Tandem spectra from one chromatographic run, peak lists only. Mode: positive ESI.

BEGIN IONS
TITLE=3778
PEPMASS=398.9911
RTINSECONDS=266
97.032 11
98.984 5
129.063 5
132.105 5
136.064 11
150.990 5
153.958 5
154.934 11
159.097 5
170.059 11
172.946 5
175.890 5
180.981 11
188.063 5
212.979 5
214.965 5
227.076 11
228.049 5
229.041 5
240.986 5
250.105 11
252.029 5
256.975 100
268.024 16
274.985 11
286.036 70
304.049 11
342.056 11
END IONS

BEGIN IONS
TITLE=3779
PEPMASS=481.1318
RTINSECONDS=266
56.057 7
112.887 7
118.042 13
133.139 7
176.198 7
180.975 7
201.048 7
214.953 7
227.069 7
240.995 7
242.809 7
252.065 13
256.970 58
274.988 7
282.968 7
286.038 20
298.065 7
298.279 7
315.808 7
320.111 13
323.006 13
328.055 13
338.983 13
377.062 13
398.990 20
399.122 100
440.169 13
481.136 76
END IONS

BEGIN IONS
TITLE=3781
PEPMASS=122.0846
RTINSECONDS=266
41.042 9
41.957 7
43.007 7
45.011 7
45.914 7
48.038 7
49.009 7
53.041 7
54.893 7
56.051 77
57.037 100
58.032 7
67.006 7
67.940 7
68.053 7
69.037 17
71.094 7
72.888 7
74.983 7
78.050 7
85.061 7
85.927 7
86.954 7
88.026 7
91.007 7
94.029 7
95.901 7
100.021 7
END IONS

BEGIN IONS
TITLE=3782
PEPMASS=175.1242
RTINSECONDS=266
55.056 25
56.048 4
57.061 4
60.056 8
70.065 47
72.081 100
74.962 4
88.024 4
98.978 6
132.040 4
END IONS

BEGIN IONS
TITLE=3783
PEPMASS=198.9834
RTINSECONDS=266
43.038 5
54.986 14
56.965 23
57.934 9
71.950 9
72.083 9
74.096 9
82.999 9
85.943 9
86.085 5
96.999 9
97.967 5
98.977 100
99.979 23
101.010 5
103.121 5
111.007 5
112.921 5
116.955 5
126.968 39
137.906 4
138.072 5
138.958 9
144.957 19
162.884 5
169.896 5
172.933 5
174.996 5
END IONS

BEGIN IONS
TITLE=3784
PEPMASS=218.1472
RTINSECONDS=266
57.035 4
60.081 6
85.031 100
END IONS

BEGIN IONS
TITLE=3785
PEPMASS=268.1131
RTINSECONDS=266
59.052 4
60.082 4
73.029 4
85.031 100
97.992 4
98.981 4
124.011 6
136.064 69
144.106 4
161.969 4
209.067 4
223.990 4
END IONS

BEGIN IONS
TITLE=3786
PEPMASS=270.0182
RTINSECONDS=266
56.968 44
81.997 100
94.001 16
98.978 16
102.957 41
103.926 16
104.107 21
109.993 16
112.006 16
118.951 21
119.957 21
120.082 11
124.042 11
127.001 11
127.964 5
129.981 5
136.068 11
136.908 5
137.050 5
138.047 11
138.960 16
139.989 5
140.980 5
142.003 38
144.023 11
170.055 26
180.109 11
188.011 75
END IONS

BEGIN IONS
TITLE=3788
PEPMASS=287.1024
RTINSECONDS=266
56.968 24
82.983 12
86.097 12
97.000 12
97.993 24
98.978 24
100.070 12
100.973 24
102.960 24
107.977 12
109.991 12
111.053 24
112.009 100
112.927 12
124.053 48
129.135 12
134.916 12
140.044 12
141.986 24
142.976 12
154.060 12
154.935 36
156.003 36
170.057 24
188.009 36
204.044 24
205.045 24
214.963 36
END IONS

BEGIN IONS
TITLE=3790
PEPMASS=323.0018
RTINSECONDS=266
98.977 56
240.997 100
256.975 9
259.009 8
END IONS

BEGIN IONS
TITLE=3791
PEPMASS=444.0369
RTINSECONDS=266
98.980 75
135.112 25
136.012 25
152.184 25
155.033 25
159.160 25
165.101 25
167.088 25
185.118 25
197.124 25
214.961 25
229.077 25
241.001 100
253.079 25
256.977 50
259.013 75
260.971 50
270.915 25
272.910 25
286.052 75
312.937 50
328.047 75
358.092 50
362.044 50
384.014 50
384.152 50
403.071 50
426.020 50
END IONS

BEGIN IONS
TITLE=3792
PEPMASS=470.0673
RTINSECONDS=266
106.113 11
146.156 11
188.079 11
201.072 11
214.969 11
220.209 11
231.055 11
249.104 11
252.062 11
253.030 11
256.979 23
267.054 11
270.920 11
296.950 23
304.973 11
312.073 23
321.137 11
328.049 100
330.086 11
338.985 11
339.089 11
341.082 11
346.070 11
348.063 11
357.114 23
410.062 23
429.057 23
470.066 57
END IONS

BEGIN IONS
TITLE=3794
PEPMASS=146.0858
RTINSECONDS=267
43.019 6
69.037 12
86.063 100
87.050 4
END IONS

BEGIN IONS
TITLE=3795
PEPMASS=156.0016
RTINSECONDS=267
43.029 10
44.014 10
45.008 10
45.996 10
54.032 12
55.063 10
56.052 24
56.966 48
66.036 24
67.985 12
70.958 12
72.079 12
72.944 24
82.056 24
83.062 48
84.080 12
85.081 12
86.063 72
86.990 12
91.055 12
93.046 48
95.066 12
110.074 100
114.957 12
117.052 12
118.068 24
119.074 24
142.959 12
END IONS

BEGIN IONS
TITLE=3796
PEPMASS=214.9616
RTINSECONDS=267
46.006 4
54.987 4
56.970 4
60.960 4
70.067 8
71.955 8
72.938 4
83.063 4
84.002 8
86.101 8
87.104 4
95.926 4
98.975 100
100.948 8
102.017 4
110.074 4
111.006 8
112.927 53
114.921 4
116.075 8
116.993 4
119.054 4
126.021 4
130.941 4
142.961 8
154.939 50
172.944 8
196.948 8
END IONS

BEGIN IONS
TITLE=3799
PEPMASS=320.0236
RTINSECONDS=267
69.070 50
70.063 50
72.087 25
74.064 25
74.938 25
82.000 25
85.031 50
86.096 50
98.980 50
102.953 25
103.931 25
114.058 100
116.070 25
118.957 25
124.010 25
127.086 50
132.103 50
138.973 25
143.117 25
143.978 25
154.939 50
170.051 50
170.969 25
172.944 25
181.948 75
188.009 50
189.009 50
275.001 50
END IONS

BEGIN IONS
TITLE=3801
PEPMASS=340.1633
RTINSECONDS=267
54.986 12
60.045 18
86.098 12
98.978 44
99.983 18
102.054 12
120.083 40
136.064 29
139.069 6
140.019 6
147.082 24
148.062 6
155.943 12
157.068 12
166.087 24
172.948 6
177.003 6
182.017 6
196.948 6
198.977 6
214.965 12
241.001 59
256.975 83
257.976 100
259.006 12
278.928 12
286.035 12
298.983 12
END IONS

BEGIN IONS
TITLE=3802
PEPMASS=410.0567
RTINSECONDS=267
214.961 17
238.004 4
252.058 11
328.049 100
346.060 8
410.056 5
END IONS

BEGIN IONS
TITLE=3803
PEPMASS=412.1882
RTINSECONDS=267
60.047 25
74.061 15
79.029 10
119.051 10
136.079 10
144.070 10
165.060 10
167.086 5
169.069 10
172.944 10
182.085 33
213.096 10
214.959 10
223.120 15
251.106 10
252.060 15
254.032 15
269.121 25
270.020 10
286.040 100
288.143 10
304.044 10
328.044 49
330.056 20
334.164 20
346.057 10
371.052 10
376.164 10
END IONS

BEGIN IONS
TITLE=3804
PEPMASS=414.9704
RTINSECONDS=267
98.981 4
169.138 10
214.957 4
244.033 4
256.973 100
267.040 4
270.064 8
274.987 4
286.050 4
311.031 4
312.070 10
313.072 4
314.079 6
330.079 4
355.064 4
END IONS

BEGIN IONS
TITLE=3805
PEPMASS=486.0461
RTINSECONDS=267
55.938 8
94.966 8
182.077 8
209.076 8
214.963 17
233.789 8
256.970 54
274.985 17
280.178 8
282.042 8
312.030 8
312.952 8
314.052 8
324.012 8
327.055 8
328.055 100
341.123 8
346.065 17
354.101 8
355.048 17
357.116 17
360.108 8
366.214 8
367.970 8
384.965 17
385.078 8
394.891 8
442.150 17
END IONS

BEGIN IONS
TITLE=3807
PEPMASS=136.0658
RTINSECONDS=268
42.922 6
44.051 7
45.054 6
46.075 14
53.998 6
55.927 6
56.054 6
57.079 7
59.015 6
60.066 6
60.978 6
64.040 6
65.045 7
67.033 27
70.012 6
71.958 7
73.105 6
73.882 6
77.080 7
78.010 6
82.043 7
82.877 14
91.055 7
92.028 20
94.043 20
109.017 20
119.040 100
136.069 27
END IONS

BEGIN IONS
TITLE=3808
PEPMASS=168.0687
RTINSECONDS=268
40.067 8
41.010 8
44.037 8
45.034 16
55.021 8
56.968 16
67.053 16
77.041 16
78.044 8
79.059 8
80.051 8
83.002 8
85.000 25
86.003 25
91.051 8
93.072 16
94.077 8
95.054 8
103.059 25
104.058 16
105.069 16
106.058 8
108.058 8
113.000 25
114.007 16
120.083 100
121.091 25
122.092 33
END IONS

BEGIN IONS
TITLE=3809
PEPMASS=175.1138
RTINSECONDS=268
55.056 24
70.066 10
72.083 100
98.977 5
END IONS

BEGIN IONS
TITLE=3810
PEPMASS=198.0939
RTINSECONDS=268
54.986 6
71.951 3
96.057 98
98.978 100
110.072 9
138.070 76
END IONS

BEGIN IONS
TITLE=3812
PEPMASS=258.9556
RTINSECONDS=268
52.899 9
54.986 9
56.967 18
70.041 9
79.039 9
85.032 9
98.979 100
99.980 27
100.979 18
112.055 9
128.004 9
133.027 9
140.044 9
141.042 9
141.986 9
154.935 9
156.036 9
156.941 9
170.057 9
171.996 9
172.944 9
174.939 9
178.044 9
182.992 9
188.011 9
198.951 9
214.960 9
225.013 9
END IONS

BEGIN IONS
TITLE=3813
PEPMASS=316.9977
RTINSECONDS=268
86.097 13
87.043 7
97.992 7
98.978 100
100.025 7
119.084 7
141.105 13
141.981 13
146.930 7
147.087 20
154.935 20
155.121 13
172.909 7
174.014 7
183.086 7
187.969 7
190.917 7
195.032 7
196.954 7
200.150 7
200.980 7
212.987 7
213.131 7
214.958 27
215.961 7
229.096 13
256.970 78
281.151 13
END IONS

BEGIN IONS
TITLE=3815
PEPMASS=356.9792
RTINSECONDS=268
71.949 5
98.974 29
142.937 5
154.939 5
180.031 5
180.996 5
186.972 5
191.992 5
196.950 10
197.217 5
198.046 5
202.972 5
208.032 5
210.023 10
212.964 5
214.956 20
215.775 5
217.080 5
219.026 5
226.009 10
228.050 5
244.026 20
244.133 10
254.009 10
256.972 100
257.978 15
268.029 10
282.096 10
END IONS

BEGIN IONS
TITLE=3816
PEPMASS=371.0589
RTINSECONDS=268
57.068 14
101.064 21
129.055 21
136.056 7
154.944 7
155.060 7
156.954 7
169.014 7
169.142 7
172.955 7
181.963 7
182.979 7
183.152 7
183.986 7
184.952 7
197.134 14
197.985 7
198.985 21
214.965 14
216.953 14
226.959 21
256.977 14
268.022 35
270.066 21
286.040 100
311.046 14
312.073 21
330.025 21
END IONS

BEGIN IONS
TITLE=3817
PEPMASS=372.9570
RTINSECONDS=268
71.073 15
74.933 15
98.977 46
106.993 15
154.934 15
155.967 15
156.947 15
157.886 15
173.087 15
184.950 31
188.003 15
194.073 15
196.944 15
199.056 31
199.991 15
200.982 15
207.931 15
210.908 15
212.143 15
214.958 100
244.017 62
256.972 77
270.062 46
286.028 31
288.002 31
312.935 46
313.076 62
332.037 62
END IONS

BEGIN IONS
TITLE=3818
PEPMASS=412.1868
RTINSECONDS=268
60.046 29
116.072 10
126.057 10
132.107 10
135.069 5
136.079 10
139.149 5
154.941 5
168.899 10
169.067 10
176.110 5
182.091 47
213.098 10
214.954 10
223.120 10
244.024 10
266.010 10
268.022 15
269.118 24
286.038 100
288.140 10
304.049 15
327.073 10
330.048 15
334.151 19
358.150 10
371.054 10
376.161 24
END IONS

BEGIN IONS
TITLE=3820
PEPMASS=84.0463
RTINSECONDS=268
41.038 15
42.035 100
43.056 45
51.991 13
56.053 45
57.047 13
58.039 13
61.011 13
64.015 15
70.068 13
70.886 13
74.893 13
75.965 13
76.900 13
80.008 13
81.938 13
82.099 13
84.049 30
END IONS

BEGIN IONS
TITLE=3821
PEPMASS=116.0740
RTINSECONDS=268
41.025 17
43.032 17
48.901 15
56.052 17
57.035 17
58.071 17
59.010 15
60.058 15
62.055 15
62.953 15
64.050 15
70.066 100
72.057 34
74.933 15
77.016 15
87.000 15
89.104 15
90.882 15
91.103 15
91.969 15
92.865 15
98.078 15
99.056 17
102.091 15
108.075 15
111.988 15
END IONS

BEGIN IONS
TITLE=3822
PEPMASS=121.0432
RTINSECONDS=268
41.040 32
43.054 32
44.058 14
48.040 14
49.077 14
49.960 14
51.032 14
52.029 14
53.029 14
54.034 14
54.991 14
57.033 14
59.073 32
64.062 14
65.040 14
65.906 14
66.043 32
69.050 14
70.012 14
70.919 14
77.038 47
78.045 63
81.046 16
92.057 47
93.023 16
103.054 32
104.058 100
119.074 16
END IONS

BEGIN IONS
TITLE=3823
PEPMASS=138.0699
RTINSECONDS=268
41.039 25
42.036 25
48.008 21
49.018 21
52.017 21
55.020 21
56.023 21
58.051 21
58.917 21
65.038 25
66.034 21
67.034 25
69.040 21
71.916 21
77.038 21
78.036 75
78.984 21
81.049 21
84.983 21
92.049 75
93.057 25
94.067 100
95.064 25
96.057 50
104.067 25
110.075 25
122.063 25
138.067 25
END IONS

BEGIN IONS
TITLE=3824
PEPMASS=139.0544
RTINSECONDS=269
56.966 29
66.034 35
68.049 5
93.045 100
95.064 9
97.044 4
121.043 39
END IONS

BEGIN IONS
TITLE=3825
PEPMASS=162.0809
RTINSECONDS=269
41.040 3
56.051 29
84.046 100
END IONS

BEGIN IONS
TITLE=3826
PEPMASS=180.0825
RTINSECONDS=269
41.040 11
43.061 9
45.035 22
47.918 9
53.034 9
53.964 9
55.039 11
56.052 22
56.965 100
57.071 22
59.038 9
61.922 9
63.914 9
64.061 9
66.073 9
84.049 22
96.058 44
101.043 9
110.074 11
113.018 11
116.913 9
118.018 9
118.882 9
119.985 9
134.099 11
135.055 11
138.068 22
149.062 11
END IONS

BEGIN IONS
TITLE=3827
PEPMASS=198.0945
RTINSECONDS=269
96.058 100
98.978 32
110.075 6
138.070 99
156.082 3
END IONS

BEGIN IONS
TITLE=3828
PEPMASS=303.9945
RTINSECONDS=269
96.057 62
98.977 27
110.074 5
111.124 5
113.060 8
138.070 100
156.080 5
202.943 5
218.951 5
END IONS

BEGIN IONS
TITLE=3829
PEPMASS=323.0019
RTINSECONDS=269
98.978 60
240.993 100
259.011 6
END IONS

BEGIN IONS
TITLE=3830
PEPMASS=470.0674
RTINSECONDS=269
86.102 9
98.982 19
189.924 9
204.086 9
205.035 9
218.829 9
240.260 9
240.999 37
250.105 9
252.056 9
256.970 19
258.981 9
265.905 9
277.084 9
278.063 9
279.299 9
281.804 9
282.141 9
286.984 9
296.955 9
311.013 9
312.077 19
328.049 100
337.042 9
339.130 9
410.076 19
429.126 19
470.074 47
END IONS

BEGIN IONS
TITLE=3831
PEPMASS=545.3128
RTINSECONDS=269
63.002 25
157.093 25
184.076 25
189.132 25
203.042 25
213.209 25
216.095 25
224.002 25
228.129 25
240.108 75
244.133 50
257.978 25
258.118 100
311.160 25
315.191 25
328.054 25
329.193 50
338.080 25
342.976 25
346.005 50
357.183 100
362.038 50
378.154 25
397.240 25
428.233 50
470.209 50
504.037 50
504.186 75
END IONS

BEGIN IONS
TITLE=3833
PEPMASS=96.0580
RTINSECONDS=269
40.026 86
44.023 86
49.915 86
56.038 86
60.072 86
64.007 86
65.884 86
67.947 86
68.053 100
69.941 86
70.937 86
75.010 86
75.982 86
76.985 86
83.901 86
89.987 86
92.887 86
96.054 100
END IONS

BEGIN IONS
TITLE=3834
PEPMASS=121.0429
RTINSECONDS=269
41.043 13
41.944 11
43.007 13
44.911 11
45.053 11
45.982 11
47.031 11
50.012 11
53.038 11
54.044 11
55.018 11
59.073 11
60.081 11
60.965 11
65.039 13
66.038 11
66.978 11
76.008 11
77.035 27
78.044 100
78.983 11
81.046 13
90.972 13
92.068 13
103.061 13
104.058 67
105.053 13
119.070 13
END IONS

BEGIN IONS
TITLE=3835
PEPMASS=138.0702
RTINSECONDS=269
42.034 33
43.031 29
45.980 29
48.001 29
52.893 29
57.900 29
62.075 29
62.927 29
64.018 29
65.009 29
68.053 29
69.046 33
70.920 29
73.023 29
78.034 67
79.049 29
81.870 29
90.874 29
91.028 29
91.871 29
92.050 67
93.050 33
94.065 33
95.070 29
96.064 100
97.936 29
99.101 29
104.028 29
END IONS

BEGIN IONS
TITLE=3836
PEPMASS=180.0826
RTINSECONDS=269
40.994 11
42.977 11
44.047 11
44.903 11
45.034 13
48.065 11
50.044 11
51.020 11
55.055 13
56.967 98
57.965 11
59.970 11
61.061 11
62.060 11
69.048 13
70.998 11
71.944 13
72.996 11
77.065 11
94.071 13
96.055 100
97.992 13
108.048 13
110.074 13
120.046 13
135.048 13
138.072 40
162.013 13
END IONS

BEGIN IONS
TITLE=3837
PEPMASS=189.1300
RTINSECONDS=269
44.048 5
57.037 5
62.984 10
63.960 5
68.032 5
69.071 15
70.066 10
72.046 5
84.081 10
86.099 100
92.050 5
98.978 10
100.025 5
101.084 5
106.966 53
116.060 5
118.062 5
119.069 10
128.877 4
128.990 5
129.927 4
131.864 4
132.103 5
133.032 4
135.004 4
147.928 5
153.811 5
171.061 10
END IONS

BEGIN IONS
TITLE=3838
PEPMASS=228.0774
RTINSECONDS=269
56.966 49
85.001 10
85.998 10
98.057 10
98.978 49
105.951 10
106.963 10
120.060 10
124.049 20
126.026 10
127.010 10
127.961 20
134.114 10
138.961 10
150.092 10
154.036 10
155.077 10
157.132 10
158.030 20
164.050 10
165.060 10
166.065 10
170.024 10
183.076 30
184.051 30
186.032 20
195.089 30
228.078 100
END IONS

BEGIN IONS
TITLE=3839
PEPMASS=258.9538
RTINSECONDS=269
45.044 10
48.902 10
54.992 10
55.978 10
56.967 23
59.084 10
82.993 12
96.053 12
98.977 100
99.982 71
100.973 46
102.108 12
108.018 12
112.927 12
140.005 12
154.937 35
155.040 12
156.017 12
156.964 12
158.024 12
159.001 12
170.057 12
172.952 12
178.036 12
190.924 12
196.952 23
205.017 12
228.091 12
END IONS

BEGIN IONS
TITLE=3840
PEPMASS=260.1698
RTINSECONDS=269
83.062 6
84.045 11
86.099 8
98.978 100
END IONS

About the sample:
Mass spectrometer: ABI Sciex 6600 TripleTOF
Study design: Untargeted metabolomics of MCF-7 breast cancer cells comparing control cells with YEATS4 knockdown cells. The study tests how this histone crotonylation reader affects fatty acid metabolism. Pooled QC samples were also run.
Run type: pooled QC
Sample: sample source: MCF-7 cell; material: Breast cancer cells; chromatography: Reversed phase; ACQUITY UPLC BEH Amide (100 x 2.1mm,1.7um)
Project: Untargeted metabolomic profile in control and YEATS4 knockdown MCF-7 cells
